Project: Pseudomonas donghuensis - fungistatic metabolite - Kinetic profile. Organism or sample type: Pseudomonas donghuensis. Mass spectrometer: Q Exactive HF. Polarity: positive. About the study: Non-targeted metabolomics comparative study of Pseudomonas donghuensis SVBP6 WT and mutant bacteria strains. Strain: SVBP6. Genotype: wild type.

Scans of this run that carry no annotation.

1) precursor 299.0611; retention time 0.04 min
INTENSE | 268.9965	285.0278
MODERATE | 73.0472	91.0576	267.0168	283.0506	299.0603
FAINT | 93.0547	227.0398	284.9928

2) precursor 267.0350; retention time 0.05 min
INTENSE | 73.0474	91.0577
MODERATE | 227.0227	229.0012	252.9829	265.0188	267.0340
FAINT | 53.0071	183.8624	220.9171

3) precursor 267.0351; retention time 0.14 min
INTENSE | 73.0472	91.0578
MODERATE | 227.0213	229.0009	252.9831	265.0195	267.0346

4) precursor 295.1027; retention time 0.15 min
INTENSE | 266.9985	283.0299
MODERATE | 73.0473	91.0577	225.0425	281.0504
FAINT | 265.0194

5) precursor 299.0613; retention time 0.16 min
INTENSE | 268.9962	285.0273
MODERATE | 73.0473	91.0576	227.0408	283.0491	299.0623
FAINT | 93.0546	267.0182	284.0305

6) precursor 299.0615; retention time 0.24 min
INTENSE | 285.0272	299.0608
MODERATE | 73.0474	91.0574	268.9965	283.0284
FAINT | 53.0545	63.8871	70.0955	243.9235

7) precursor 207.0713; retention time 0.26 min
INTENSE | 133.0345	159.0500	207.0711
MODERATE | 103.0243	151.0450	171.0503	177.0605	189.0607
FAINT | 115.0241	121.0345

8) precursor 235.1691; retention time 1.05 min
INTENSE | 179.1065	235.1689
MODERATE | 57.0706
FAINT | 120.0807	221.2643

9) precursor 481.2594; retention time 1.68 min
INTENSE | 481.2586
MODERATE | 223.1614	417.2402	435.2530	445.2373	463.2470
FAINT | 55.0306	108.0470	131.9401	352.1799

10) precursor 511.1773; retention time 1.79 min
INTENSE | 219.2015	301.0348	319.0501
MODERATE | 70.0654	303.3249
FAINT | 182.8625	193.1772	258.0353	309.0891	319.1203

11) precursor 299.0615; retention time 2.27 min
INTENSE | 285.0273	299.0618
MODERATE | 91.0574	154.0735	268.9974	283.0280
FAINT | 112.0235

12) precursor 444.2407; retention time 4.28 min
INTENSE | 74.0969	187.0981
MODERATE | 146.0701	223.1743
FAINT | 108.1124	239.1986	333.9796

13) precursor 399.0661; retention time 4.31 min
INTENSE | 230.9975	249.0080
MODERATE | 62.9296
FAINT | 168.0685	272.0245

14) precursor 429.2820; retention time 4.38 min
INTENSE | 429.2816
MODERATE | 91.0576	119.0855	133.0647	223.1704	387.2361
FAINT | 246.7613	313.8393	359.0316	416.8583

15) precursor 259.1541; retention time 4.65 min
INTENSE | 74.0969	155.0188	169.0345	171.0138
MODERATE | 156.9979	183.0499	197.0657	199.0449	225.0967	227.0759

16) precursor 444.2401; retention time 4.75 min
INTENSE | 74.0969
MODERATE | 219.0726	219.0921	219.1120	303.3358
FAINT | 76.0057	173.1732	270.9379

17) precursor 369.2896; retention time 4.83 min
INTENSE | 369.2897
MODERATE | 175.0859	224.2365
FAINT | 129.9627	134.0595	148.0752	166.1246	167.0551	281.1975	351.2777

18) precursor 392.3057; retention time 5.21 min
INTENSE | 392.3059
MODERATE | 198.1016	223.1692
FAINT | 68.9613	175.7914	223.1917

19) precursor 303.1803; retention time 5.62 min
INTENSE | 171.0138	237.0965
MODERATE | 153.0035	155.0188	220.8860	221.1028	303.1813
FAINT | 82.0683	88.9976	194.0300

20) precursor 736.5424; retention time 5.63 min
INTENSE | 74.0970
MODERATE | 57.0705	219.0898	219.1160	303.3160	439.2005	495.2708
FAINT | 95.9622	474.3734	649.2005

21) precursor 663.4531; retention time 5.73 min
INTENSE | 327.0770	383.1404	439.2026	495.2646	551.3270
MODERATE | 57.0705	220.9855	663.4594
FAINT | 55.0283	607.3923

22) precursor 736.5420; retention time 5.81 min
INTENSE | 74.0969
MODERATE | 57.0705	495.2657
FAINT | 383.1397	439.2038	551.3250	607.3879

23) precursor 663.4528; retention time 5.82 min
INTENSE | 327.0777	383.1399	439.2026	495.2652
MODERATE | 57.0705	551.3275	607.3892
FAINT | 55.0282	218.9369	663.4589

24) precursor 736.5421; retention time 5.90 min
INTENSE | 74.0969
MODERATE | 57.0705	495.2646
FAINT | 383.1405	439.2032	551.3276	607.3905

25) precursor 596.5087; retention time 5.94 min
INTENSE | 74.0969
MODERATE | 57.0705
FAINT | 58.9267	89.0604	303.3419

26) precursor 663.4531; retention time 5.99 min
INTENSE | 327.0776	383.1401	439.2027	495.2651	551.3277
MODERATE | 57.0705
FAINT | 55.0278	251.0466	607.3911

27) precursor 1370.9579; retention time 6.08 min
INTENSE | 439.2028	495.2655	551.3278	607.3903
MODERATE | 327.0756	383.1404	663.4524
FAINT | 303.3499

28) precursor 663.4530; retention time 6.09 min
INTENSE | 327.0776	383.1400	439.2026	495.2649	551.3276
MODERATE | 57.0705
FAINT | 55.0281	251.0465	607.3907

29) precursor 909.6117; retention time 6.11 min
INTENSE | 124.0870
MODERATE | 219.8597	247.1662
FAINT | 206.1390	303.3253

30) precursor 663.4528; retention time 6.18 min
INTENSE | 327.0776	383.1401	439.2027	495.2651	551.3278
MODERATE | 57.0705
FAINT | 55.0281	251.0465	607.3908
